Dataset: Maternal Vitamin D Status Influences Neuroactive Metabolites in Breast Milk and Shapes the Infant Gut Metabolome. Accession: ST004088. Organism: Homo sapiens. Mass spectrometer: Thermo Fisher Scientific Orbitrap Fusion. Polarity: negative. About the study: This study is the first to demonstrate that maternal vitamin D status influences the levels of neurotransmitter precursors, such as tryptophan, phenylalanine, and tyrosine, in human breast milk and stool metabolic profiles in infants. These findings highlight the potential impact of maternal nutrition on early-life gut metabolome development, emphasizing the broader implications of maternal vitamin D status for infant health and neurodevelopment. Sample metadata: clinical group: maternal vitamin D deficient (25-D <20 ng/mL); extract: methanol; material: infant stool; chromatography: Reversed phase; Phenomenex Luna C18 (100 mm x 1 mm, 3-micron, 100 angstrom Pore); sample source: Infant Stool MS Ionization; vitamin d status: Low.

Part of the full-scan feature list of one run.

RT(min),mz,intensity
3.26,145.0506,5.1e4
3.26,199.9694,1.0e5
3.26,333.0590,2.6e4
3.29,251.9494,2.6e4
3.30,344.0750,1.2e5
3.30,361.0904,6.8e4
3.30,131.0713,6.6e4
3.30,396.9866,5.4e4
3.30,568.1185,3.9e4
3.30,289.9231,3.3e4
3.30,382.0310,2.2e4
3.31,287.9261,4.4e4
3.31,432.9634,3.1e4
3.31,270.0751,2.0e4
3.32,207.8367,1.2e5
3.32,201.0536,5.6e4
3.32,231.9956,3.8e4
3.32,358.9378,2.4e4
3.32,319.0337,2.3e4
3.33,199.0380,1.3e5
3.33,258.0565,4.8e4
3.33,525.1407,4.7e4
3.33,125.8732,3.6e4
3.33,363.0874,2.3e4
3.34,201.8022,1.0e5
3.34,215.8685,7.4e4
3.34,217.8656,4.7e4
3.34,205.8397,1.3e5
3.34,162.8391,9.6e4
3.34,160.8421,9.5e4
3.34,134.8946,3.0e4
3.34,164.8362,2.9e4
3.34,359.0748,2.7e4
3.35,193.8156,4.9e4
3.35,564.1697,3.3e4
3.35,243.0180,2.8e4
3.35,303.9209,2.7e4
3.35,127.8702,2.5e4
3.36,402.1171,2.8e4
3.37,209.8338,4.1e4
3.40,225.8973,7.7e4
3.40,261.0286,4.5e4
3.40,227.8944,2.7e4
3.41,317.0545,3.7e4
3.42,289.0235,1.0e5
3.43,117.9286,7.1e4
3.43,124.9914,8.8e4
3.45,423.0613,1.1e5
3.46,145.0506,4.0e4
3.46,202.0111,3.1e4
3.46,182.9969,2.4e4
3.49,423.0701,8.2e4
3.49,419.0501,2.5e4
3.49,245.0432,2.3e4
3.50,191.0197,4.6e4
3.53,261.9782,3.0e4
3.53,152.9958,2.3e4
3.54,145.0506,4.1e4
3.55,117.0192,5.2e4
3.55,174.9561,2.3e4
3.62,131.0713,6.9e4
3.62,309.0826,5.9e4
3.62,121.0294,3.5e4
3.63,146.0458,5.1e4
3.63,197.0126,2.7e4
3.64,165.0768,1.1e5
3.64,167.0132,5.2e4
3.64,145.0618,4.4e4
3.64,158.9786,2.1e4
3.66,209.0667,6.9e4
3.66,145.0506,3.5e4
3.67,145.9308,6.8e4
3.69,303.0389,2.1e4
3.72,369.1035,4.5e4
3.72,116.0353,2.1e4
3.73,145.0618,8.6e4
3.73,577.1617,8.6e4
3.73,203.0672,8.4e4
3.73,188.0677,4.2e4
3.73,121.0294,3.9e4
3.73,245.0779,3.7e4
3.75,118.9985,5.5e4
3.75,456.1358,2.4e4
3.76,164.0578,9.9e4
3.76,173.0204,5.4e4
3.76,407.1669,4.6e4
3.76,291.0834,4.5e4
3.76,531.1569,2.8e4
3.76,291.0722,2.4e4
3.76,349.1612,7.4e4
3.76,233.0779,6.4e4
3.76,605.1023,5.3e4
3.76,335.1457,3.2e4
3.76,325.1137,2.8e4
3.76,256.9503,2.4e4
3.77,243.0623,1.0e5
3.77,339.0928,9.3e4
3.77,633.2243,5.8e4
3.77,366.1402,4.8e4
3.77,293.0878,3.6e4
3.77,577.1981,3.3e4
3.77,610.1984,2.8e4
3.77,281.0271,2.8e4
3.78,312.9525,3.3e4
3.79,122.0247,8.2e4
3.79,188.0758,2.7e4
3.80,407.0957,2.1e4
3.81,263.0773,2.1e4
3.82,161.0092,2.4e4
3.83,185.0220,3.6e4
3.84,243.0180,8.3e4
3.84,129.0193,3.3e4
3.84,406.1829,2.5e4
3.85,567.1232,7.5e4
3.85,175.0724,2.9e4
3.85,203.0560,2.3e4
3.86,608.1498,1.3e5
3.86,418.1465,7.0e4
3.86,342.0496,4.0e4
3.86,175.0248,3.9e4
3.86,185.0220,3.6e4
3.87,145.9308,6.5e4
3.87,302.0351,4.8e4
3.87,302.0549,2.0e4
3.88,185.0680,1.2e5
3.88,207.0510,7.5e4
3.88,142.0622,7.2e4
3.88,350.1088,5.4e4
3.88,152.0023,2.2e4
3.90,301.0427,9.5e4
3.90,609.1531,2.5e4
3.90,167.0211,7.8e4
3.90,171.0299,4.6e4
3.90,125.0356,3.5e4
3.92,207.9311,6.6e4
3.93,234.0983,7.6e4
3.93,355.1242,4.4e4
3.93,381.1334,4.4e4
3.93,146.9386,3.8e4
3.93,352.8532,3.3e4
3.94,145.0506,3.9e4
3.94,261.8510,2.8e4
3.95,233.9308,2.9e4
3.96,515.1254,2.1e4
3.97,287.0521,7.7e4
3.97,245.9468,5.9e4
3.99,131.0713,7.0e4
3.99,136.0345,5.2e4
4.01,246.9550,5.5e4
4.03,261.0729,7.2e4
4.03,501.1462,2.4e4
4.04,325.9588,3.8e4
4.05,145.0506,3.6e4
4.06,231.0623,3.4e4
4.07,136.0282,2.7e4
4.07,314.9682,2.4e4
4.08,117.0192,4.9e4
4.08,279.9536,3.2e4
4.08,234.9561,3.1e4
4.08,117.9286,8.2e4
4.09,131.0713,6.7e4
4.10,331.0357,3.0e4
4.13,114.9340,3.3e4
4.13,316.1048,2.4e4
4.14,360.1297,2.8e4
4.16,324.9888,3.3e4
4.18,117.9286,8.4e4
4.18,275.0099,4.9e4
4.18,456.0836,2.6e4
4.20,156.0302,4.4e4
4.21,181.0700,9.5e4
4.21,615.2250,2.7e4
4.21,597.0975,2.7e4
4.24,112.9855,3.1e4
4.26,202.0715,2.1e4
4.29,379.1719,1.1e5
4.29,413.0412,3.0e4
4.30,354.1402,5.8e4
4.30,501.0939,2.9e4
4.31,117.9286,7.0e4
4.31,313.1139,5.1e4
4.31,277.9730,3.5e4
4.32,128.0353,2.9e4
4.34,231.9676,6.2e4
4.35,135.0547,7.1e4
4.36,117.0192,4.7e4
4.36,187.9414,2.6e4
4.37,181.0367,3.5e4
4.40,206.0492,4.0e4
4.40,100.9335,2.1e4
4.40,454.0778,2.9e4
4.41,321.0229,3.5e4
4.41,289.0905,2.6e4
4.42,305.0643,3.8e4
4.43,455.0855,2.7e4
4.43,506.1992,2.3e4
4.44,318.0244,2.4e4
4.45,451.1145,2.2e4
4.47,111.0199,4.5e4
4.48,363.0618,7.6e4
